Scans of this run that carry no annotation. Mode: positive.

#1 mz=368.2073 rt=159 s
{"mz_array": [368.2086, 268.1533, 232.1321, 223.1224, 250.1449, 269.1582, 337.1875, 204.1361, 110.0704, 237.1361],
 "intensity_array": [999, 175, 137, 125, 84, 54, 54, 40, 37, 35]}

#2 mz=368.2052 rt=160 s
{"mz_array": [368.2078, 232.1346, 268.1574, 306.1661, 223.1191, 211.0966, 134.0601, 257.0590, 147.9191, 202.0505],
 "intensity_array": [999, 124, 102, 89, 74, 66, 51, 50, 49, 49]}

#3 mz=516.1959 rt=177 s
{"mz_array": [313.1186, 314.1192, 339.0977, 295.1075, 514.2762, 340.0993, 148.0753, 454.1958, 84.0793, 221.0917],
 "intensity_array": [999, 287, 195, 157, 118, 67, 48, 47, 42, 40]}

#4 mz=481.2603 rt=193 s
{"mz_array": [481.2595, 156.0761, 123.0462, 110.0719, 464.2730, 281.0971, 325.1087, 308.0993, 311.1104, 219.1356],
 "intensity_array": [999, 183, 135, 92, 86, 85, 76, 72, 53, 51]}

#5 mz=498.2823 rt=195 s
{"mz_array": [498.2815, 452.2776, 110.0714, 453.2782, 495.2429, 156.0755, 480.2764, 496.2705, 454.2878, 161.0601],
 "intensity_array": [999, 200, 168, 133, 122, 122, 75, 75, 63, 48]}

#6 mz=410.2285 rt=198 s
{"mz_array": [156.0769, 110.0716, 410.2265, 111.0731, 95.0859, 123.0442, 138.0903, 157.0807, 262.1440, 95.0573],
 "intensity_array": [999, 907, 261, 129, 76, 63, 61, 60, 59, 44]}

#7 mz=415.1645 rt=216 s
{"mz_array": [245.0697, 263.0803, 227.0592, 209.0485, 246.0729, 264.0827, 281.0929, 415.1630, 228.0618, 171.0334],
 "intensity_array": [999, 855, 514, 139, 84, 67, 64, 55, 50, 43]}

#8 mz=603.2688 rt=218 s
{"mz_array": [415.1637, 263.0814, 245.0702, 227.0618, 416.1640, 264.0821, 405.0901, 281.0917, 433.1667, 415.0953],
 "intensity_array": [999, 736, 446, 262, 247, 83, 59, 57, 55, 54]}

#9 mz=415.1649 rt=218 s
{"mz_array": [263.0808, 245.0703, 227.0595, 209.0518, 413.2487, 325.0755, 415.1681, 387.0786, 246.0721, 369.0668],
 "intensity_array": [999, 905, 570, 189, 121, 101, 101, 96, 94, 94]}

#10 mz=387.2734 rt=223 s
{"mz_array": [205.1311, 178.1212, 206.1359, 343.0820, 267.1031, 385.2200, 367.0274, 196.1305, 369.0660, 295.0981],
 "intensity_array": [999, 267, 110, 89, 64, 57, 48, 46, 46, 44]}

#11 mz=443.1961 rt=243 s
{"mz_array": [277.0961, 259.0860, 241.0741, 315.1338, 302.1969, 160.0963, 278.0999, 223.0630, 266.1776, 426.2866],
 "intensity_array": [999, 768, 382, 320, 257, 189, 182, 117, 115, 101]}

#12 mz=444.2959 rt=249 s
{"mz_array": [160.0970, 136.0617, 142.0865, 258.1722, 260.1858, 444.2949, 372.2364, 332.2070, 302.1997, 101.0602],
 "intensity_array": [999, 371, 341, 158, 131, 106, 105, 102, 87, 80]}

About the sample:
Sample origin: Ceratotherium simum simum
Instrument: maXis
Study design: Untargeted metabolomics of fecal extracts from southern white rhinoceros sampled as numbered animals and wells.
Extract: methanol
Method: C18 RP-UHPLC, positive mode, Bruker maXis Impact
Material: feces
Title: SD Zoo - TheWilds - Maxis
